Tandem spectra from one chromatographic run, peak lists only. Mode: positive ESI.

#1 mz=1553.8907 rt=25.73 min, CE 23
**Dominant (>50%)** 153.3256,204.9815,411.7891,711.1232,853.1533,1027.9323,1117.3048,1182.6041,1330.4608,1466.4172

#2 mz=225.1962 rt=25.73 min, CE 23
**Dominant (>50%)** 225.1961
**Major (20-50%)** 202.0894
**Minor (5-20%)** 168.9603

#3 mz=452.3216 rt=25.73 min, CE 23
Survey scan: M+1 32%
**Dominant (>50%)** 88.9781,95.9186,97.0377,183.9329,185.9295,202.0894

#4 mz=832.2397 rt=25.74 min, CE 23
**Dominant (>50%)** 355.0693
**Major (20-50%)** 281.0514,299.0616
**Minor (5-20%)** 100.0584,122.8434,136.8503,137.1785,142.8436,170.9233,202.0895,221.0849,284.6930,394.8027,415.0385,429.0892,566.5770,679.6754

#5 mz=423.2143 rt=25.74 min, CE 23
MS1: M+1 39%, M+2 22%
**Dominant (>50%)** 423.2138
**Minor (5-20%)** 53.9547,120.8682,202.0894,361.4033

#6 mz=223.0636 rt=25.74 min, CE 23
**Dominant (>50%)** 223.0638
**Minor (5-20%)** 57.9579,189.2051,205.9489

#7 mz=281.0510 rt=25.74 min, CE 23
**Dominant (>50%)** 200.0840,202.0893,281.0509
**Major (20-50%)** 184.8047

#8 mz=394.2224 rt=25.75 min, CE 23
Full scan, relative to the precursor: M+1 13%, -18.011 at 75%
**Dominant (>50%)** 65.9228,92.0349,113.1292,176.9860,197.1892,208.0048,296.0697,311.8881,326.7400

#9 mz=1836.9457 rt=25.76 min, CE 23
**Dominant (>50%)** 163.2107,202.0891,758.0750,949.0154,1277.3354,1503.3472
**Major (20-50%)** 362.8623,598.3156,829.3053

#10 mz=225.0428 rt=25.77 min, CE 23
**Dominant (>50%)** 225.0429
**Major (20-50%)** 183.7860
**Minor (5-20%)** 155.8324

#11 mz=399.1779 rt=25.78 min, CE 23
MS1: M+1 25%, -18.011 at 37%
**Dominant (>50%)** 399.1774
**Trace (<5%)** 57.0423,64.9773,70.0073,137.0269,184.0829,228.9627

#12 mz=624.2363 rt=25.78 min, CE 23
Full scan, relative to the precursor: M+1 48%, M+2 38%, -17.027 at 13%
**Dominant (>50%)** 228.9668
**Major (20-50%)** 123.0619,182.0950,246.1877,357.8366,467.8132,468.9683,493.7933,508.7502,545.6597

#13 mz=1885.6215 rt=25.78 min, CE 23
**Dominant (>50%)** 202.0892,330.8804,376.0030,391.8594,429.1180
**Major (20-50%)** 175.9036,175.9300

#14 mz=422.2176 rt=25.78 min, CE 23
**Dominant (>50%)** 105.0737,202.0894,220.4165
**Major (20-50%)** 54.6950,75.3058,105.4924

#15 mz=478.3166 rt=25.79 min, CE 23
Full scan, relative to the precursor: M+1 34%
**Dominant (>50%)** 63.9916,111.0223,175.1272,311.0753

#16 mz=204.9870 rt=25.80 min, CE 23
**Dominant (>50%)** 202.0776,204.9867
**Minor (5-20%)** 59.0510,76.8947,88.9783,101.8642,101.9373,120.1228

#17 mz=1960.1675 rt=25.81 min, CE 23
**Dominant (>50%)** 202.0775
**Major (20-50%)** 151.6045,156.8848,169.3582,202.1516,204.5452,228.9656,261.8534,300.1193,313.2854,617.5813,1070.5007,1744.1826,1881.4167,1900.3359

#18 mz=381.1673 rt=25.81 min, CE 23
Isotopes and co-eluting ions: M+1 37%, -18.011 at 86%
**Dominant (>50%)** 381.1669
**Major (20-50%)** 202.0777
**Minor (5-20%)** 88.9783,155.1006

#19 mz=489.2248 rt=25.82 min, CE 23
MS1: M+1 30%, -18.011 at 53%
**Dominant (>50%)** 489.2250
**Major (20-50%)** 202.0777
**Minor (5-20%)** 107.8664,135.0458,165.9017,380.2816
**Trace (<5%)** 79.0401,91.9512

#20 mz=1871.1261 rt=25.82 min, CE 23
**Dominant (>50%)** 202.0775
**Minor (5-20%)** 203.0824,256.2040,437.3044,538.8633,719.5334,802.5288,1096.0892,1637.7517,1845.9928

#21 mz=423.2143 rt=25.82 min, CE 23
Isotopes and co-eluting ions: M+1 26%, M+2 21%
**Dominant (>50%)** 202.0779
**Major (20-50%)** 395.6071
**Minor (5-20%)** 59.1659,66.1807,74.8717,101.5824,124.7043,129.7365,170.8712,200.7270,220.6765

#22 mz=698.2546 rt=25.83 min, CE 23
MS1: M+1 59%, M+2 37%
**Dominant (>50%)** 202.0779
**Major (20-50%)** 88.9782,138.9634,155.1507,252.3151,293.0859,295.1038,672.3228

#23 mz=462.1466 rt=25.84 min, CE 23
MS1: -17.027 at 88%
**Dominant (>50%)** 202.0780
**Minor (5-20%)** 58.0445,97.8793,106.8604,373.8452

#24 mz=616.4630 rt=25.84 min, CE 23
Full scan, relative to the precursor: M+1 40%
**Dominant (>50%)** 202.0773
**Major (20-50%)** 567.9291
**Minor (5-20%)** 88.0865,93.9681,519.6620

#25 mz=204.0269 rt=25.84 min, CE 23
**Dominant (>50%)** 202.0778,204.0273
**Minor (5-20%)** 84.9693,88.9783,126.8870

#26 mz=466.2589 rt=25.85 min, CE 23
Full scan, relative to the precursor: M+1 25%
**Dominant (>50%)** 73.9782,228.9678,290.7914,312.0561

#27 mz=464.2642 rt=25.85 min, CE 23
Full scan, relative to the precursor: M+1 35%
**Dominant (>50%)** 126.8453,164.8212,222.0443,237.0238,373.8064,384.6971,399.9817,439.0268

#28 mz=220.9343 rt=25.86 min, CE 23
**Dominant (>50%)** 90.9768
**Major (20-50%)** 136.0900

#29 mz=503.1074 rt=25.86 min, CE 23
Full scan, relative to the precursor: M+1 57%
**Dominant (>50%)** 167.0560,299.0617,415.0374
**Major (20-50%)** 73.0468,235.0112,280.2220,281.0521,359.0288,375.0149,386.9285

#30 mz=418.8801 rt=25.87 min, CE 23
**Dominant (>50%)** 58.9157,72.9235,74.0756,74.0788,88.9787,158.0066,235.8701

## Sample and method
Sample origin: Homo sapiens
Acquired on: Thermo Orbitrap Exploris 240
Material: cultured fibroblast cells
Time: 48 hours post infection
Treatment: mock infection
Strain: HFF-hTERT fibroblasts
Sample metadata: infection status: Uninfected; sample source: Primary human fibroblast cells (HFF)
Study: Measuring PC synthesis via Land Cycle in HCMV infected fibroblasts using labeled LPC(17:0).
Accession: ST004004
